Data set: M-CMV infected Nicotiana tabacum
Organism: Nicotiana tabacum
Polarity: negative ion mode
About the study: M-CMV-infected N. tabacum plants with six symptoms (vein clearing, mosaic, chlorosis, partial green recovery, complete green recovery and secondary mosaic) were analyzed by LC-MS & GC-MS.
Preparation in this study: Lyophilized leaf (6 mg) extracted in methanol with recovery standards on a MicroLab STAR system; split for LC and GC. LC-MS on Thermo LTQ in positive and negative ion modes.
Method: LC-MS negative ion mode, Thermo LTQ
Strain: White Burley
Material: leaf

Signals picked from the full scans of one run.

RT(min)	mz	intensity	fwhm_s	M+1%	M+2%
3.66	384.1	1.5e3	3	-	-
3.66	314.3	1.4e3	3	-	-
3.66	553.2	1.0e3	2	-	-
3.66	358.2	1.0e3	4	-	-
3.66	511.4	9.9e2	4	-	-
3.66	543.5	9.0e2	5	-	-
3.66	646.2	7.2e2	6	-	-
3.66	259.0	6.8e2	4	-	-
3.66	315.2	1.9e3	3	-	-
3.66	379.3	1.8e3	2	25	-
3.66	881.1	1.2e3	3	-	-
3.66	494.0	1.0e3	2	-	-
3.66	445.4	6.7e2	14	-	-
3.67	859.0	3.2e3	2	43	22
3.67	883.8	2.4e3	2	-	-
3.67	461.4	1.9e3	3	-	-
3.67	598.2	1.7e3	2	34	-
3.67	858.1	1.6e3	4	-	-
3.67	895.5	1.5e3	2	77	-
3.67	407.2	1.4e3	3	-	-
3.67	499.3	1.1e3	6	-	-
3.67	462.5	1.1e3	5	-	-
3.67	409.1	6.7e2	9	-	-
3.68	499.0	3.3e3	3	27	-
3.68	856.8	1.7e3	3	-	-
3.68	483.3	1.7e3	4	-	-
3.68	985.4	1.6e3	1	-	-
3.68	705.5	1.6e3	2	60	-
3.68	842.5	1.4e3	4	-	-
3.68	865.2	1.4e3	4	56	-
3.68	316.1	8.4e2	10	-	-
3.68	426.5	8.0e2	2	-	-
3.68	669.3	7.3e2	4	-	-
3.68	348.4	7.2e2	5	-	-
3.69	236.5	2.2e3	12	-	-
3.69	222.3	1.9e3	10	-	-
3.69	491.4	1.8e3	2	31	-
3.69	289.0	9.5e2	2	-	-
3.69	688.5	8.0e2	3	-	-
3.69	334.3	7.1e2	12	-	-
3.70	603.0	2.2e3	2	27	-
3.70	720.4	2.1e3	2	62	27
3.70	236.9	1.7e3	9	-	-
3.70	399.3	1.4e3	3	-	-
3.70	882.8	7.4e2	4	-	-
3.70	221.1	3.7e3	3	-	-
3.70	851.3	2.3e3	2	71	-
3.70	420.2	1.7e3	3	-	-
3.70	507.4	8.6e2	2	-	-
3.70	420.9	7.4e2	8	-	-
3.70	593.5	7.2e2	4	-	-
3.71	542.8	2.9e3	3	-	-
3.71	250.9	2.3e3	9	28	-
3.71	541.8	1.4e3	4	-	-
3.71	926.6	9.8e2	6	-	-
3.71	467.2	9.3e2	5	-	-
3.71	375.1	8.7e2	9	-	-
3.71	319.5	7.6e2	4	-	-
3.71	434.5	7.1e2	6	-	-
3.72	127.0	4.5e3	128	-	-
3.72	449.3	2.8e3	3	33	-
3.72	178.2	2.2e3	8	-	-
3.72	160.1	1.8e3	10	-	-
3.72	488.3	1.0e3	2	-	-
3.72	565.2	9.9e2	4	-	-
3.72	265.1	8.4e2	12	-	-
3.72	533.5	7.2e2	3	-	-
3.73	243.1	3.4e3	6	-	-
3.73	819.4	2.2e3	4	-	-
3.73	485.3	1.2e3	2	-	-
3.73	258.6	1.2e3	11	-	-
3.73	501.2	1.0e3	3	-	-
3.73	312.5	7.2e2	11	-	-
3.74	509.4	2.6e3	2	34	19
3.74	333.1	1.2e3	2	-	-
3.74	714.2	1.1e3	2	-	-
3.74	388.7	7.8e2	6	-	-
3.75	266.9	2.7e3	2	22	-
3.75	264.3	1.1e3	7	-	-
3.75	558.4	7.9e2	4	-	-
3.75	339.2	2.1e3	2	-	-
3.75	429.3	1.3e3	3	-	-
3.75	513.2	8.9e2	5	-	-
3.75	682.2	8.5e2	6	-	-
3.75	430.3	7.5e2	7	-	-
3.75	377.1	7.1e2	3	-	-
3.76	404.6	7.6e2	2	-	-
3.76	661.2	7.0e2	4	-	-
3.76	592.5	6.9e2	3	-	-
3.76	668.9	6.7e2	4	-	-
3.77	253.1	3.6e3	2	-	-
3.77	578.5	1.6e3	3	-	-
3.77	595.2	1.4e3	8	49	-
3.77	965.3	9.1e2	2	-	-
3.77	224.1	9.1e2	13	-	-
3.77	337.2	8.1e2	4	-	-
3.78	351.2	3.5e3	2	22	-
3.78	321.1	3.4e3	2	-	-
3.78	703.5	2.7e3	3	59	30
3.78	516.5	2.0e3	3	-	-
